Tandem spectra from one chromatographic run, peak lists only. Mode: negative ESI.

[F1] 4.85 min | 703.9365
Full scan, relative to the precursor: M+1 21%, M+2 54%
(59.0151;31)
(116.0713;141)
(156.9918;365)
(214.0482;1000)
(215.0587;19)
(254.9749;39)
(312.0269;213)
(352.9404;58)
(410.0034;208)

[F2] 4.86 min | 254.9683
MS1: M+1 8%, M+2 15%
(59.0161;1000)

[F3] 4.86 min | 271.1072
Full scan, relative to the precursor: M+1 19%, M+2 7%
(59.0129;584)
(89.0265;13)
(116.0728;1000)
(156.9847;13)

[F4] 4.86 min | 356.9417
(59.0129;1000)
(60.0167;17)
(61.0169;67)
(71.0118;17)
(72.0111;25)
(93.0321;25)
(106.0444;48)
(107.0496;25)
(113.0230;17)
(119.0481;105)
(129.0416;17)
(136.0768;17)
(156.9865;70)
(158.9911;114)
(160.9959;17)
(163.0438;318)
(180.0662;512)
(218.0217;96)

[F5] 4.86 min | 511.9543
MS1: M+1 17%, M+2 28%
(116.0713;122)
(156.9900;10)
(214.0482;18)
(216.0510;20)
(218.0217;1000)
(219.0271;22)
(315.9984;127)

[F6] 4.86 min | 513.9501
(107.0481;11)
(116.0697;22)
(214.0440;16)
(216.0469;11)
(218.0238;1000)
(219.0250;46)
(220.0243;287)
(315.9959;127)
(317.0008;11)
(317.9923;68)

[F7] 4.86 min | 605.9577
(59.0129;53)
(116.0697;289)
(156.9900;794)
(214.0461;1000)
(215.0525;20)
(254.9682;36)
(312.0195;44)

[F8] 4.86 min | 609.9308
(59.0172;13)
(116.0713;190)
(156.9935;180)
(158.9893;29)
(214.0502;446)
(215.0484;17)
(216.0469;73)
(218.0238;845)
(254.9592;13)
(312.0145;22)
(316.0034;1000)
(317.0033;46)
(413.9706;84)

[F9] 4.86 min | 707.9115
(116.0713;36)
(156.9918;92)
(158.9893;21)
(214.0461;198)
(215.0505;16)
(216.0469;113)
(217.0021;11)
(218.0197;321)
(219.0125;11)
(256.9600;11)
(312.0319;29)
(314.0208;41)
(314.0357;11)
(315.0075;21)
(315.0225;16)
(315.9984;1000)
(316.9933;26)
(354.9362;16)
(356.9297;11)
(411.9946;26)
(412.6823;11)
(413.9763;677)
(414.9547;11)
(414.9776;26)
(449.9269;16)
(451.9350;11)
(511.9468;43)
(513.9454;11)

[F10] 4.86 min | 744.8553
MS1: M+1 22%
(59.0140;33)
(156.9900;1000)
(157.9916;10)
(254.9659;343)
(315.9959;17)
(352.9430;914)
(353.9468;17)
(450.9200;157)
(451.9350;10)

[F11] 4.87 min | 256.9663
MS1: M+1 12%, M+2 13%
(59.0140;1000)
(61.0180;32)

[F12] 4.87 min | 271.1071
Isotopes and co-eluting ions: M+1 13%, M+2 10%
(59.0129;59)
(116.0698;1000)

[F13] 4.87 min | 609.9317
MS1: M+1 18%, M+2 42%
(59.0118;27)
(116.0728;47)
(156.9901;1000)
(158.9911;21)
(214.0482;82)
(216.0449;39)
(218.0239;637)
(219.0209;11)
(254.9638;37)
(315.9960;938)
(316.9985;16)
(413.9765;60)

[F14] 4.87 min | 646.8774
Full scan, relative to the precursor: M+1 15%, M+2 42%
(59.0140;39)
(156.9918;1000)
(254.9660;164)
(352.9458;93)

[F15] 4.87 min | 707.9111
(116.0728;19)
(156.9901;549)
(157.9881;11)
(158.9911;104)
(214.0462;136)
(216.0428;49)
(218.0260;171)
(254.9660;108)
(256.9736;41)
(312.0221;19)
(314.0333;36)
(315.0127;11)
(315.9985;1000)
(317.0010;21)
(352.9458;38)
(354.9337;49)
(354.9549;31)
(410.0064;22)
(410.0207;11)
(411.9977;25)
(412.6767;11)
(413.9737;536)
(414.9806;19)
(511.9502;60)

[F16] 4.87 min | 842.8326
(59.0129;20)
(156.9918;570)
(254.9660;225)
(352.9458;1000)
(353.9444;20)
(450.9202;538)
(451.9322;24)
(548.8984;92)

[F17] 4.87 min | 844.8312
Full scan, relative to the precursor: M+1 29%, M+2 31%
(59.0129;25)
(156.9901;652)
(157.9952;14)
(158.9947;56)
(254.9638;217)
(255.9655;11)
(256.9601;54)
(352.9432;1000)
(353.9523;33)
(354.9417;410)
(355.9563;11)
(392.8761;25)
(450.9172;458)
(451.9233;28)
(452.9155;339)
(453.9179;22)
(490.8549;71)
(548.9050;83)
(549.9095;11)
(550.8885;74)
(551.9015;11)
(588.8305;70)
(648.8550;14)
(648.8693;14)

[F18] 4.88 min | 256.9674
(59.0151;1000)
(60.0200;14)
(61.0213;25)

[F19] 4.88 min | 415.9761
(72.0099;15)
(106.0430;23)
(107.0496;23)
(116.0728;391)
(117.0756;23)
(156.9918;15)
(214.0503;23)
(217.0002;15)
(218.0218;1000)
(219.0251;61)
(220.0202;363)
(221.0197;15)

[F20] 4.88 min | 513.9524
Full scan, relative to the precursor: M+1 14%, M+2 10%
(116.0698;267)
(117.0726;15)
(156.9901;24)
(214.0482;157)
(216.0449;32)
(218.0218;1000)
(219.0251;45)
(220.0202;252)
(221.0260;15)
(315.9960;76)
(317.9949;75)

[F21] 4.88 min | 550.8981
(59.0140;231)
(156.9901;1000)
(157.9952;22)
(158.9894;229)
(218.0197;15)
(254.9638;18)

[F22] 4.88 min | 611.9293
(59.0118;22)
(116.0713;15)
(156.9918;1000)
(158.0023;22)
(158.9858;139)
(214.0462;22)
(214.0606;15)
(216.0532;22)
(218.0197;436)
(219.0168;22)
(220.0140;62)
(254.9548;22)
(256.9601;22)
(315.9936;379)
(316.9935;22)
(317.9949;378)
(319.0056;15)
(371.9725;15)
(413.9651;29)
(413.9765;15)
(413.9908;15)
(415.9688;37)

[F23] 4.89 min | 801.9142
(59.0151;39)
(116.0698;84)
(156.9901;780)
(158.9911;32)
(214.0462;929)
(215.0485;14)
(254.9683;325)
(256.9646;43)
(312.0221;410)
(313.0282;14)
(352.9458;499)
(354.9443;109)
(392.8789;33)
(408.7157;14)
(409.9951;1000)
(410.9943;24)
(450.9232;138)
(452.9185;24)
(490.8549;19)
(507.9775;306)
(508.9819;14)
(548.8852;14)
(605.9539;19)

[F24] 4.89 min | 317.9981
(72.0122;345)
(106.0429;609)
(107.0538;625)
(108.0447;39)
(109.0564;39)
(119.0527;39)
(218.0278;1000)
(219.0290;78)
(220.0200;979)

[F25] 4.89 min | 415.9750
(72.0110;31)
(93.0388;14)
(106.0386;14)
(107.0480;92)
(116.0697;14)
(163.0455;26)
(180.0642;431)
(218.0195;1000)
(219.0248;24)
(220.0200;350)

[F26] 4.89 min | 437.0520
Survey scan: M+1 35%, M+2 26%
(59.0161;147)
(106.0444;13)
(107.0509;17)
(141.0185;72)
(142.9825;13)
(156.9917;67)
(158.9910;13)
(180.0642;17)
(181.0763;17)
(218.0216;1000)
(219.0248;26)
(220.0200;30)
(221.0174;13)

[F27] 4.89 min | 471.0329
(106.0386;19)
(107.0466;12)
(107.0582;12)
(116.0712;219)
(214.0418;25)
(218.0216;1000)
(219.0248;19)
(271.1076;40)
(373.0569;12)

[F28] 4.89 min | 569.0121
(116.0727;32)
(214.0521;40)
(216.0509;16)
(218.0216;1000)
(219.0290;32)
(271.1007;16)
(273.1079;16)
(315.9957;130)
(373.0515;123)

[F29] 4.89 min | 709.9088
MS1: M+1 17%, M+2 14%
(116.0712;33)
(156.9899;49)
(158.9821;33)
(214.0460;49)
(216.0468;33)
(217.0082;16)
(218.0216;433)
(219.0186;16)
(220.0242;65)
(271.1007;16)
(273.9864;16)
(312.0143;33)
(315.0023;16)
(315.0223;33)
(315.9957;1000)
(317.0056;65)
(317.9971;519)
(319.0002;49)
(354.9386;16)
(355.9400;16)
(357.0702;16)
(371.9802;33)
(373.0243;16)
(373.0488;33)
(373.0732;33)
(413.9732;581)
(414.9773;49)
(415.9454;48)
(415.9683;521)
(416.9719;49)
(453.8845;16)
(453.9024;49)
(453.9174;49)
(511.9211;33)
(511.9560;49)
(513.9578;132)

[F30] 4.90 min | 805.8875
(116.0727;35)
(156.9917;93)
(158.9892;35)
(214.0460;124)
(215.0524;18)
(216.0488;56)
(218.0237;116)
(220.0179;18)
(254.9658;18)
(312.0218;27)
(314.0180;47)
(315.9957;448)
(317.9921;44)
(352.9481;44)
(354.9201;27)
(354.9439;35)
(354.9651;18)
(394.8835;27)
(410.0031;76)
(412.0029;101)
(413.9732;1000)
(414.9773;44)
(415.9740;27)
(450.9107;18)
(450.9406;18)
(451.9288;18)
(451.9407;18)
(452.9120;18)
(507.9801;27)
(509.9772;50)
(511.9497;438)
(512.9421;18)
(512.9676;27)
(549.9122;27)
(609.9132;59)
(647.8990;27)

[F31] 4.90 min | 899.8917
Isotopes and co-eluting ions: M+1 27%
(59.0129;10)
(116.0697;52)
(156.9917;345)
(157.9950;21)
(214.0480;581)
(215.0565;21)
(216.0571;10)
(217.0082;10)
(218.0257;21)
(254.9658;133)
(312.0218;267)
(313.0278;21)
(314.0255;21)
(315.2767;10)
(316.0032;87)
(317.9846;10)
(351.8349;10)
(352.9402;443)
(354.9360;21)
(408.7181;21)
(409.9974;1000)
(411.0052;75)
(411.9915;41)
(412.0057;21)
(413.9732;102)
(415.9654;21)
(450.9137;320)
(506.3726;21)
(507.9769;738)
(508.9782;41)
(509.0035;41)
(511.9433;41)
(548.8912;122)
(605.9602;348)
(646.8729;21)
(703.9108;31)

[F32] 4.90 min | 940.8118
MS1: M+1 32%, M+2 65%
(59.0118;12)
(156.9917;235)
(214.0480;69)
(254.9658;135)
(312.0118;12)
(352.9428;816)
(353.9492;20)
(410.0031;62)
(411.0024;12)
(449.4945;12)
(450.9197;1000)
(451.9258;38)
(507.9769;45)
(547.1774;12)
(548.8945;578)
(549.9023;16)
(588.8231;12)
(605.9567;12)
(645.8940;20)
(646.8765;217)
(647.8811;16)
(743.8635;12)
(744.8411;31)

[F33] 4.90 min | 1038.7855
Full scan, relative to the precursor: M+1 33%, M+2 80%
(156.9917;210)
(254.9703;80)
(351.8270;17)
(351.8428;17)
(352.9085;16)
(352.9428;514)
(353.9413;26)
(409.9946;17)
(450.9227;923)
(451.9168;26)
(507.9769;17)
(548.8945;1000)
(549.9056;26)
(588.8265;17)
(605.9464;17)
(644.8446;17)
(645.9012;26)
(646.8729;812)
(647.8704;17)
(686.8149;17)
(687.8095;17)
(744.8488;200)
(745.8347;17)
(745.8500;26)
(745.8769;26)
(842.8307;66)
(842.8633;34)
(843.8467;17)
(941.8088;26)

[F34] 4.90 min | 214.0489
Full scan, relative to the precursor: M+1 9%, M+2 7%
(59.0129;38)
(116.0712;1000)

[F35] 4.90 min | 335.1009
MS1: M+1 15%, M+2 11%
(72.0087;17)
(93.0388;27)
(106.0415;13)
(107.0495;13)
(116.0712;1000)
(119.0542;27)
(136.0783;13)
(163.0383;157)
(180.0661;388)
(218.0257;73)

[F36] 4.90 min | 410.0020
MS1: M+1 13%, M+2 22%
(59.0139;69)
(116.0697;1000)
(156.9917;25)
(180.0661;38)
(214.0460;69)
(218.0237;25)

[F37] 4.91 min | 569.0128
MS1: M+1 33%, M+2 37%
(116.0727;340)
(117.0816;19)
(156.9829;19)
(156.9917;38)
(214.0480;411)
(215.0545;29)
(216.0468;62)
(216.9958;19)
(218.0237;1000)
(219.0269;19)
(271.1030;19)
(273.0917;19)
(273.1010;19)
(275.0644;19)
(315.9982;213)
(317.0081;19)
(373.0542;290)
(374.0536;19)
(471.0320;19)

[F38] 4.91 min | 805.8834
(59.0107;35)
(116.0681;176)
(156.9934;383)
(157.9827;17)
(157.9968;17)
(158.9839;101)
(214.0480;869)
(215.0565;52)
(216.0468;451)
(216.9937;17)
(218.0237;87)
(254.9658;35)
(255.9652;17)
(312.0243;97)
(314.0180;70)
(315.9982;591)
(352.9269;35)
(354.9413;70)
(356.9348;35)
(392.8757;35)
(409.9946;98)
(410.9882;35)
(412.0029;213)
(413.9761;1000)
(414.9716;35)
(449.9147;52)
(451.9377;52)
(452.9061;35)
(452.9360;35)
(507.9864;35)
(509.9741;70)
(511.9497;518)
(512.9580;35)
(547.9041;35)
(549.8990;52)
(609.9445;70)

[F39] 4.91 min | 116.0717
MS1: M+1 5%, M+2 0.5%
(45.0013;1000)
(116.0713;1000)

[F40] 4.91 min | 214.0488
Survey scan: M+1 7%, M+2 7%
(59.0162;44)
(116.0728;1000)

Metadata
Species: Homo sapiens
MS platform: ABI Sciex 6600 TripleTOF
Preparation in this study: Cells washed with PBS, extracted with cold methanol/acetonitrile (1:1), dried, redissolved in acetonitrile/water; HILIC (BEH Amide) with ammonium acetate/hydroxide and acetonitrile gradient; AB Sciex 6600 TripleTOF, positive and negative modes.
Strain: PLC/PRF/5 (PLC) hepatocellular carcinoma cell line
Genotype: circLARP2 knockout
Material: Cultured cells
Run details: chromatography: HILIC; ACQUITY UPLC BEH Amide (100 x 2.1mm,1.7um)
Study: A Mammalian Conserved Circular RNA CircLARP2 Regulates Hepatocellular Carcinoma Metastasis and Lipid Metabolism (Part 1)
